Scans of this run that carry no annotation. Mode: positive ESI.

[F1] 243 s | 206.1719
moz=121.1032 int=13;
moz=133.1083 int=13;
moz=151.1211 int=13;
moz=168.1405 int=19;
moz=178.1296 int=12;
moz=194.0520 int=14;
moz=197.1131 int=19;
moz=198.1612 int=38;
moz=200.1561 int=15;
moz=206.1720 int=100

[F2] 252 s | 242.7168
moz=84.0835 int=43;
moz=91.0548 int=48;
moz=109.0750 int=51;
moz=109.0995 int=53;
moz=112.1104 int=95;
moz=135.1225 int=100;
moz=148.1805 int=48;
moz=179.1507 int=63;
moz=193.1647 int=63;
moz=201.1540 int=44

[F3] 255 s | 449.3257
moz=211.1511 int=30;
moz=395.2918 int=67;
moz=396.3293 int=37;
moz=413.3073 int=100;
moz=414.3065 int=43;
moz=414.3355 int=36;
moz=431.3069 int=33;
moz=447.2688 int=58;
moz=447.3220 int=41;
moz=449.3226 int=62

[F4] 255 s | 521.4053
moz=394.3120 int=4;
moz=412.3239 int=4;
moz=413.3218 int=4;
moz=430.3334 int=6;
moz=448.3445 int=3;
moz=501.4030 int=6;
moz=502.4135 int=3;
moz=519.3360 int=4;
moz=519.4155 int=100;
moz=521.4056 int=66

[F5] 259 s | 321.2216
moz=159.1149 int=11;
moz=169.1019 int=15;
moz=171.1123 int=9;
moz=195.1157 int=14;
moz=213.1259 int=32;
moz=255.2110 int=9;
moz=265.1534 int=13;
moz=277.1957 int=28;
moz=278.1897 int=10;
moz=321.2226 int=100

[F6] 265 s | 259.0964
moz=119.0488 int=12;
moz=121.0647 int=57;
moz=137.0591 int=13;
moz=147.0456 int=5;
moz=149.0602 int=100;
moz=150.0646 int=11;
moz=165.0541 int=21;
moz=213.0889 int=8;
moz=226.0622 int=5;
moz=259.0946 int=61

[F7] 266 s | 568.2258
moz=393.2090 int=20;
moz=411.2209 int=56;
moz=412.2220 int=14;
moz=429.2300 int=43;
moz=447.2424 int=32;
moz=465.2541 int=11;
moz=527.2001 int=65;
moz=528.1983 int=18;
moz=545.2065 int=100;
moz=546.2109 int=15

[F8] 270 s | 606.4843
moz=128.0631 int=5;
moz=180.1012 int=16;
moz=299.1377 int=6;
moz=569.2509 int=8;
moz=570.4707 int=10;
moz=588.3294 int=6;
moz=588.4793 int=11;
moz=603.3195 int=6;
moz=604.3575 int=6;
moz=606.4863 int=100

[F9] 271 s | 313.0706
moz=177.0777 int=4;
moz=180.0041 int=47;
moz=198.0130 int=13;
moz=227.1363 int=4;
moz=255.0614 int=7;
moz=280.0350 int=7;
moz=295.2299 int=4;
moz=297.2173 int=4;
moz=298.0397 int=5;
moz=313.0728 int=100

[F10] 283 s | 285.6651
moz=215.1198 int=68;
moz=224.1252 int=100;
moz=233.1306 int=46;
moz=242.1355 int=32;
moz=245.1419 int=14;
moz=251.1383 int=46;
moz=260.1459 int=51;
moz=272.1558 int=38;
moz=274.1544 int=23;
moz=283.1617 int=15

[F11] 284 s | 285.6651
moz=206.1184 int=34;
moz=215.1193 int=81;
moz=224.1250 int=100;
moz=233.1292 int=80;
moz=251.1438 int=30;
moz=254.1486 int=21;
moz=260.1497 int=36;
moz=272.1584 int=22;
moz=274.1562 int=80;
moz=283.1620 int=33

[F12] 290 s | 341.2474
moz=121.1037 int=15;
moz=133.0996 int=21;
moz=173.1329 int=17;
moz=187.1488 int=16;
moz=233.1492 int=15;
moz=259.1725 int=16;
moz=281.2212 int=16;
moz=323.2505 int=19;
moz=339.1772 int=14;
moz=341.2472 int=100

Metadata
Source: Mus musculus
Acquired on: maXis
Treatment: saline control
Material: cecum
Title: CalTech murine model autism study
